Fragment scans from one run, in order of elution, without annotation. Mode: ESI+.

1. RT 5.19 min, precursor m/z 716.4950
Peak	mz	Abund
1	185.0967	1000
2	577.5219	852
3	672.4499	566
4	186.1025	389
5	672.4219	372
6	578.5184	327
7	228.0284	191
8	673.4316	185
9	448.1993	153
10	676.2797	147
11	673.2626	143
12	346.1875	142
13	701.2747	129
14	308.2982	128
15	126.0254	127
16	674.4012	126
17	674.4412	122
18	699.5081	119
19	586.3810	115
20	698.1932	115
21	248.0781	110
22	575.4929	108
23	659.3085	101
24	188.0706	98
25	526.1541	98
26	555.2407	97
27	517.2916	96
28	699.3098	95

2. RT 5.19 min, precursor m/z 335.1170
Peak	mz	Abund
1	257.1186	1000
2	289.1256	443
3	227.1074	408
4	305.1390	400
5	287.1291	389
6	259.1165	348
7	298.1312	341
8	258.1255	317
9	280.1209	304
10	268.1194	208
11	238.1093	193
12	275.1286	183
13	269.1277	179
14	310.1321	144
15	296.1333	122
16	228.1144	114
17	250.1072	95
18	245.1177	84
19	266.1231	81
20	318.2789	73
21	288.1339	72
22	239.1195	69
23	234.1141	53
24	229.1053	51
25	264.1269	50
26	235.1226	49
27	248.1091	44
28	221.1049	44

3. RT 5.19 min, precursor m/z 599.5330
Peak	mz	Abund
1	372.2362	1000
2	585.3187	281
3	373.2380	245
4	493.2694	208
5	413.1732	152
6	486.2163	138
7	464.1874	124
8	343.2398	116
9	447.2687	115
10	313.1188	108
11	135.1138	95
12	475.2674	86
13	584.2615	84
14	494.2756	83
15	185.1743	82
16	245.2290	81
17	569.1848	81
18	405.1675	80
19	383.1445	79

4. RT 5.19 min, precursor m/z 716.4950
Peak	mz	Abund
1	672.4429	1000
2	185.1000	739
3	577.5140	686
4	701.3398	442
5	578.5223	350
6	195.1197	315
7	673.4307	313
8	425.2503	281
9	271.1882	274
10	508.3448	261
11	154.0834	251
12	603.1989	247
13	673.4601	236
14	541.2227	233
15	186.1044	231
16	230.0951	221
17	182.1534	211
18	147.1212	207
19	109.0705	187
20	205.0527	187
21	228.0781	181
22	454.1229	172
23	526.1743	171
24	264.1696	169
25	700.4542	164
26	685.2334	157
27	184.0729	155

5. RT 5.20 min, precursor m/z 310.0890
Peak	mz	Abund
1	257.1179	1000
2	227.1075	595
3	280.1197	369
4	287.1285	240
5	258.1222	215
6	250.1108	195
7	228.1143	188
8	234.1153	177
9	221.1063	94
10	264.1191	70
11	275.1314	62
12	197.1362	58
13	296.2967	58
14	248.1142	55
15	291.1662	53
16	251.1143	52
17	265.0759	52
18	222.1170	51
19	247.1275	51

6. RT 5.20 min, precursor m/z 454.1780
Peak	mz	Abund
1	410.1590	1000
2	437.2610	977
3	436.2397	682
4	436.2633	663
5	272.0878	585
6	296.1253	575
7	413.1845	446
8	315.2319	396
9	382.1639	380
10	438.2665	369
11	412.1805	340
12	149.1323	315
13	394.1702	301
14	212.2346	296
15	439.2772	283
16	145.1026	281
17	191.1048	260
18	421.2760	250
19	283.1594	245
20	253.1960	243
21	285.1624	243
22	419.2523	237
23	407.2652	235
24	281.1552	232
25	316.2430	232
26	310.1381	224
27	409.2739	222
28	411.2482	214

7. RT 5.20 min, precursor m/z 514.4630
Peak	mz	Abund
1	514.4578	1000
2	331.2388	113
3	200.1626	103
4	236.1487	48
5	498.3848	32
6	496.3547	29
7	349.2539	27
8	332.2459	25
9	374.1112	24
10	298.2742	21
11	498.2743	18
12	497.3657	18
13	343.2388	14
14	250.1417	14
15	232.1320	14
16	497.2630	14
17	496.3035	12
18	289.0528	12
19	498.3536	12
20	482.3560	12
21	316.1152	11
22	449.2152	11
23	372.2380	11
24	475.1809	10

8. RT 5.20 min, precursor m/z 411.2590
Peak	mz	Abund
1	369.1595	1000
2	253.1967	802
3	253.1844	778
4	269.1852	621
5	354.2420	589
6	254.1918	569
7	281.1425	480
8	355.2265	478
9	343.2475	435
10	371.1468	428
11	395.2919	398
12	177.1070	384
13	396.1610	383
14	393.2651	376
15	271.1983	374
16	271.2133	361
17	374.1858	343
18	371.2679	340
19	267.3293	338
20	163.1048	331
21	271.1667	317
22	395.1704	317
23	309.0744	316
24	396.2485	315
25	159.1170	307
26	181.1073	298
27	200.1627	298

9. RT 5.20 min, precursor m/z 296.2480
Peak	mz	Abund
1	254.2825	1000
2	238.1088	746
3	259.1174	405
4	266.1248	368
5	281.1545	336
6	227.1081	327
7	275.1286	282
8	237.1219	271
9	257.1111	249
10	225.1304	222
11	251.1242	204
12	282.0749	203
13	207.0639	201
14	228.1096	201
15	239.1093	201
16	253.1607	190
17	236.1072	187
18	279.2902	185
19	135.1228	180
20	229.0985	177
21	195.0513	175
22	279.1212	174
23	279.1056	171
24	208.0990	169

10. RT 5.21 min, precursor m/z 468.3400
Peak	mz	Abund
1	452.3499	1000
2	409.2112	731
3	450.3366	715
4	451.3397	610
5	453.2615	590
6	451.2000	544
7	411.1001	526
8	250.1062	521
9	432.2694	504
10	449.2267	466
11	436.2134	429
12	411.2201	426
13	327.2426	421
14	357.0826	416
15	453.2896	404
16	453.3564	385
17	450.2609	382
18	400.0806	380
19	390.1034	377
20	454.3662	374
21	191.1112	373
22	189.0890	371
23	199.0246	368
24	147.1175	360
25	315.2417	359
26	454.2169	347
27	328.1908	346
28	435.2495	346

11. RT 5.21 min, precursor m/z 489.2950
Peak	mz	Abund
1	223.1429	1000
2	177.1024	972
3	489.2940	607
4	475.2639	360
5	415.2573	256
6	372.2333	214
7	224.1472	199
8	178.1100	102
9	149.1057	99
10	162.0784	89
11	297.1232	78
12	315.2349	69
13	267.1643	64
14	429.1094	63
15	461.2590	57
16	443.2630	57
17	300.0464	56
18	176.1040	54
19	447.2566	54
20	472.2975	53
21	369.2154	52
22	207.1121	52
23	301.0587	50
24	471.2787	50

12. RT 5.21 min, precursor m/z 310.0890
Peak	mz	Abund
1	257.1153	1000
2	254.0800	650
3	249.1626	387
4	265.1333	353
5	271.1949	327
6	253.1662	324
7	281.1536	273
8	293.1287	265
9	296.2987	263
10	250.1139	248
11	293.1915	244
12	187.0702	243
13	221.1339	241
14	259.1359	238
15	244.1487	231
16	269.1486	221
17	197.0944	216
18	283.2621	216
19	283.1537	213
20	226.0802	209

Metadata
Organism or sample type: Lecanicillium psalliotae
Acquired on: Xevo TQ MS
Medium: oats
Strain: H35
Study: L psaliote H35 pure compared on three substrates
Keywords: Hyperparasite fungi
